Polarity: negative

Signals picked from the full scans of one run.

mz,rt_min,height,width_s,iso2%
303.779,0.19,2.3e1,23,-
302.782,0.27,3.3e1,11,-
306.778,0.29,2.8e1,16,-
146.894,0.31,3.0e1,12,-
250.941,0.36,4.1e1,15,-
248.935,0.37,4.2e1,11,-
306.783,0.43,2.5e1,7,-
250.944,0.48,3.4e1,8,-
159.892,0.54,5.7e1,31,-
161.892,0.54,4.7e1,19,-
156.891,0.56,4.4e1,11,-
304.780,0.56,2.8e1,12,-
164.893,0.60,4.7e1,12,-
246.937,0.60,2.7e1,10,-
248.937,0.60,2.7e1,8,-
302.785,0.63,3.3e1,13,-
144.895,0.63,2.7e1,14,-
912.714,0.70,8.1e1,5,-
548.846,0.73,1.4e3,6,26
808.761,0.73,1.0e3,8,24
678.802,0.73,1.0e3,5,-
824.738,0.73,8.8e2,8,-
938.714,0.73,6.7e2,5,-
792.781,0.73,5.3e2,5,47
1068.674,0.73,5.1e2,4,32
954.694,0.73,4.3e2,5,-
662.823,0.73,4.2e2,5,41
922.739,0.73,3.8e2,4,-
1052.695,0.73,3.6e2,4,49
1198.628,0.73,3.4e2,5,47
1182.650,0.73,3.2e2,4,65
1084.648,0.73,2.8e2,4,-
650.809,0.73,2.2e2,5,-
305.918,0.73,1.6e2,6,-
812.754,0.73,1.5e2,5,-
634.830,0.73,1.4e2,5,-
1444.559,0.73,1.4e2,4,-
776.802,0.73,1.4e2,4,-
1036.711,0.73,1.3e2,5,-
682.799,0.73,1.2e2,4,-
698.769,0.73,1.2e2,5,-
552.840,0.73,1.2e2,5,-
308.905,0.73,1.1e2,6,-
1297.628,0.73,9.6e1,5,-
1040.692,0.73,9.5e1,5,-
1026.692,0.73,9.1e1,4,-
1126.152,0.73,7.4e1,4,-
1284.609,0.73,7.2e1,4,-
1248.621,0.73,7.0e1,4,-
1003.688,0.73,7.0e1,4,-
1174.639,0.73,6.6e1,5,-
1138.653,0.73,6.3e1,7,-
1258.607,0.73,5.8e1,4,-
304.905,0.75,1.5e3,6,-
288.929,0.75,1.5e3,6,27
564.822,0.75,1.5e3,6,-
272.953,0.75,1.5e3,5,-
434.865,0.75,1.4e3,6,-
418.888,0.75,1.2e3,6,23
694.779,0.75,1.0e3,5,11
402.912,0.75,7.2e2,6,-
532.868,0.75,7.0e2,5,-
273.958,0.75,5.9e2,5,-
274.955,0.75,5.8e2,5,-
516.892,0.75,2.5e2,4,-
1328.583,0.75,2.5e2,4,-
1313.608,0.75,1.7e2,4,57
1166.667,0.75,1.4e2,7,-
438.862,0.75,1.3e2,6,-
1038.708,0.75,1.2e2,4,-
1060.676,0.75,1.2e2,4,-
1428.585,0.75,1.2e2,4,-
306.913,0.75,1.2e2,5,-
942.706,0.75,1.1e2,5,-
1072.664,0.75,1.0e2,5,-
1056.683,0.75,1.0e2,4,-
1300.605,0.75,1.0e2,4,-
778.797,0.75,9.7e1,5,-
1299.621,0.75,9.5e1,7,-
1446.553,0.75,7.8e1,4,-
292.929,0.75,6.9e1,5,-
1576.519,0.75,6.5e1,4,-
995.700,0.75,6.3e1,4,-
1307.588,0.75,5.8e1,4,-
174.949,0.77,7.3e2,7,-
158.975,0.77,4.2e2,6,-
146.958,0.77,3.2e2,8,-
114.988,0.77,9.9e1,6,-
118.965,0.77,8.6e1,6,-
333.055,0.82,1.5e2,3,-
146.044,0.85,4.9e1,3,-
107.992,0.85,4.4e1,4,-
165.037,0.87,6.5e1,4,-
565.041,0.90,3.0e2,11,7
243.896,0.90,1.4e2,5,-
197.903,0.90,1.3e2,5,-
199.898,0.90,5.9e1,6,-
195.903,0.92,8.8e1,4,-
257.891,0.92,8.4e1,13,-
165.906,0.92,6.9e1,5,-
211.899,0.92,6.4e1,6,-
606.063,0.92,6.1e1,5,-
241.897,0.92,5.7e1,5,-
103.921,0.92,3.6e1,5,-
535.031,0.92,2.6e1,9,-
160.889,0.92,2.6e1,4,-
438.037,0.94,5.2e2,10,-
404.100,0.94,4.8e2,4,-
468.989,0.94,7.0e1,3,-
466.985,0.94,6.5e1,5,-
491.986,0.94,6.2e1,4,-
465.990,0.94,4.7e1,5,-
587.029,0.94,2.3e1,6,-
341.106,0.95,4.1e2,4,-
528.038,0.95,1.9e2,3,-
601.003,0.95,1.2e2,3,-
602.005,0.95,1.0e2,3,-
605.007,0.95,9.4e1,4,-
323.032,0.95,2.4e1,10,-
133.011,0.97,4.2e2,11,-
216.901,0.97,2.0e2,13,-
608.005,0.97,1.0e2,5,-
625.977,0.97,9.7e1,6,-
394.913,0.97,8.8e1,11,-
260.894,0.97,8.4e1,13,-
392.909,0.97,6.3e1,14,-
388.911,0.97,5.4e1,6,-
268.923,0.97,2.5e1,9,-
313.910,0.97,2.3e1,6,-
115.001,0.99,2.9e2,12,-
214.901,0.99,1.6e2,13,-
210.903,0.99,1.1e2,13,-
289.008,0.99,4.5e1,6,-
348.942,0.99,2.5e1,6,-
259.893,1.00,4.4e1,11,-
390.915,1.02,2.9e1,7,-
494.917,1.02,2.5e1,9,-
300.942,1.04,3.3e1,10,-
122.967,1.04,2.3e1,4,-
494.828,1.04,2.3e1,9,-
403.785,1.05,5.9e1,13,-
164.890,1.05,2.7e1,13,-
439.006,1.07,3.2e1,4,-
408.779,1.07,3.0e1,18,-
492.827,1.07,2.9e1,11,-
262.929,1.09,9.1e1,14,-
212.902,1.09,8.7e1,15,-
400.782,1.09,7.0e1,15,-
376.875,1.09,4.5e1,12,-
405.786,1.09,4.2e1,9,-
346.932,1.09,3.4e1,10,-
164.895,1.09,3.2e1,12,-
213.903,1.11,1.4e2,13,-
320.953,1.11,8.1e1,12,-
402.783,1.11,6.8e1,16,-
324.947,1.11,6.7e1,11,-
260.929,1.11,6.5e1,8,-
406.781,1.11,4.4e1,12,-
216.976,1.11,4.3e1,13,-
490.823,1.11,3.3e1,11,-
449.834,1.11,3.2e1,6,-
302.948,1.11,3.2e1,6,-
373.862,1.11,3.1e1,8,-
315.950,1.11,3.1e1,10,-
396.917,1.11,3.0e1,7,-
322.953,1.12,1.6e2,13,-
100.967,1.12,1.1e2,14,-
320.949,1.12,8.9e1,12,-
196.969,1.12,6.1e1,12,-
248.943,1.12,4.9e1,12,-
378.871,1.12,4.0e1,9,-
264.928,1.12,3.9e1,13,-
447.830,1.12,3.9e1,14,-
404.780,1.14,6.1e1,13,-
375.865,1.14,5.0e1,8,-
450.829,1.14,3.6e1,6,-
380.869,1.14,2.8e1,15,-
452.835,1.14,2.7e1,8,-
398.782,1.16,3.1e1,12,-
146.897,1.16,2.9e1,19,-
399.780,1.16,2.7e1,12,-
397.782,1.17,2.7e1,7,-
250.940,1.19,4.2e1,29,-
246.935,1.24,3.4e1,21,-
144.896,1.26,3.0e1,26,-
422.019,1.28,7.4e2,3,-
248.938,1.29,4.1e1,10,-
305.784,1.31,2.4e1,6,-
438.041,1.36,3.6e1,12,-
306.072,1.43,1.1e2,6,-
361.993,1.45,6.1e1,4,-
312.902,1.45,5.7e1,7,-
464.779,1.45,4.1e1,6,-
246.933,1.45,3.5e1,23,-
111.008,1.46,1.7e2,4,-
191.017,1.46,1.5e2,4,-
404.942,1.46,6.8e1,4,-
317.896,1.46,6.7e1,3,-
314.900,1.46,5.8e1,6,-
458.786,1.46,5.6e1,6,-
